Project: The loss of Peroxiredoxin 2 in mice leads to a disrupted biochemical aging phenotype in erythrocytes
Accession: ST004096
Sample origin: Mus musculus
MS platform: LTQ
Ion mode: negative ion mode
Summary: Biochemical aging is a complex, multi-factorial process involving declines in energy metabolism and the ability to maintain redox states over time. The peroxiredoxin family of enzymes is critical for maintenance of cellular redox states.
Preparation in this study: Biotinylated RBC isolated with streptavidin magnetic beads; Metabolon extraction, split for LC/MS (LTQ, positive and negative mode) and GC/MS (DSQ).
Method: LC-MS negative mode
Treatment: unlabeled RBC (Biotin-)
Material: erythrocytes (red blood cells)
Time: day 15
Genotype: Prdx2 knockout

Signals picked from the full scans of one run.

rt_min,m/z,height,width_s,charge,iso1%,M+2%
3.38,523.5,1.3e3,5,-,-,-
3.38,417.3,1.2e3,4,-,-,-
3.39,327.7,1.1e3,5,-,-,-
3.39,309.2,1.0e3,2,-,-,-
3.39,142.3,4.2e3,2,-,-,-
3.39,472.6,1.2e3,7,-,-,-
3.40,779.4,2.1e3,2,1,45,-
3.40,372.6,2.1e3,10,-,-,-
3.42,208.1,5.1e3,2,-,-,-
3.42,313.1,4.9e3,2,-,-,-
3.42,316.6,3.3e3,10,-,-,-
3.42,364.2,2.4e3,27,-,-,-
3.42,156.2,1.6e3,17,-,-,-
3.42,502.6,1.2e3,8,-,-,-
3.42,365.2,1.2e3,24,-,-,-
3.42,396.6,1.2e3,3,-,-,-
3.42,471.7,1.1e3,4,-,-,-
3.42,326.5,1.0e3,6,-,-,-
3.43,460.1,1.9e3,10,-,-,-
3.43,414.3,1.5e3,4,-,-,-
3.43,314.8,1.2e3,7,-,-,-
3.44,160.4,2.0e3,14,-,-,-
3.44,617.2,1.3e3,3,-,-,-
3.44,423.1,1.1e3,7,-,-,-
3.45,144.4,3.8e3,6,-,-,-
3.45,457.7,1.5e3,6,-,-,-
3.45,412.2,1.1e3,2,-,-,-
3.45,432.2,4.1e3,2,-,-,-
3.45,224.2,1.9e3,2,-,-,-
3.45,489.5,1.2e3,3,-,-,-
3.45,380.1,1.2e3,5,-,-,-
3.46,120.3,2.5e3,7,-,-,-
3.46,240.3,2.0e3,5,-,-,-
3.46,418.0,1.9e3,4,-,-,-
3.46,525.9,1.1e3,3,-,-,-
3.47,228.2,4.5e3,14,-,-,-
3.47,501.4,1.4e3,6,-,-,-
3.47,453.9,1.2e3,3,-,-,-
3.48,540.0,1.5e3,4,-,-,-
3.48,154.2,1.9e3,11,-,-,-
3.48,456.1,1.5e3,17,-,-,-
3.48,478.2,1.4e3,8,-,-,-
3.48,302.4,1.4e3,4,-,-,-
3.48,267.2,1.4e3,3,-,-,-
3.48,378.7,1.2e3,8,-,-,-
3.48,413.8,1.1e3,3,-,-,-
3.48,550.0,1.1e3,2,-,-,-
3.49,164.1,1.1e4,2,-,-,-
3.49,136.2,5.3e3,21,-,-,-
3.49,416.8,1.7e3,11,-,-,-
3.50,149.1,1.1e4,3,-,-,-
3.50,456.5,2.1e3,5,-,-,-
3.50,524.1,1.2e3,3,-,-,-
3.50,384.5,1.1e3,3,-,-,-
3.50,481.7,1.1e3,3,-,-,-
3.50,536.1,1.1e3,4,-,-,-
3.51,250.2,1.6e3,15,-,-,-
3.51,235.1,1.5e3,11,-,-,-
3.51,472.0,1.3e3,4,-,-,-
3.51,428.3,1.2e3,2,-,-,-
3.52,326.8,1.1e3,3,-,-,-
3.52,326.5,1.3e3,6,-,-,-
3.52,204.2,1.2e3,5,-,-,-
3.52,503.7,1.0e3,2,-,-,-
3.53,144.3,1.0e4,2,-,-,-
3.53,442.8,1.2e3,7,-,-,-
3.53,464.6,1.2e3,4,-,-,-
3.54,313.1,6.8e3,2,1,27,24
3.54,272.8,1.7e3,15,-,-,-
3.54,428.8,1.2e3,3,-,-,-
3.54,867.6,1.2e3,2,-,-,-
3.55,517.7,1.4e3,7,-,-,-
3.55,345.7,1.2e3,5,-,-,-
3.56,374.5,1.2e3,3,-,-,-
3.56,600.0,1.1e3,4,-,-,-
3.56,622.5,1.1e3,4,-,-,-
3.57,434.1,2.0e3,4,1,44,-
3.57,285.3,1.2e3,5,-,-,-
3.57,415.3,1.2e3,2,-,-,-
3.57,484.6,1.0e3,6,-,-,-
3.58,202.2,2.7e3,2,-,-,-
3.58,350.6,2.3e3,13,-,-,-
3.58,518.4,1.5e3,2,-,-,-
3.58,324.9,1.1e3,2,-,-,-
3.58,316.6,2.5e3,16,-,-,-
3.58,286.6,2.2e3,13,-,-,-
3.58,370.8,1.3e3,8,-,-,-
3.58,476.1,1.1e3,5,-,-,-
3.58,436.4,1.1e3,2,-,-,-
3.59,392.4,1.4e3,4,-,-,-
3.59,428.5,1.1e3,2,-,-,-
3.60,266.8,2.3e3,41,-,-,-
3.60,396.8,1.4e3,5,-,-,-
3.60,476.5,1.1e3,6,-,-,-
3.61,252.0,1.2e3,14,-,-,-
3.61,395.7,1.2e3,2,-,-,-
3.61,326.5,1.2e3,2,-,-,-
3.61,492.2,1.4e3,3,-,-,-
3.61,266.3,1.2e3,6,-,-,-
3.61,338.3,1.2e3,5,-,-,-
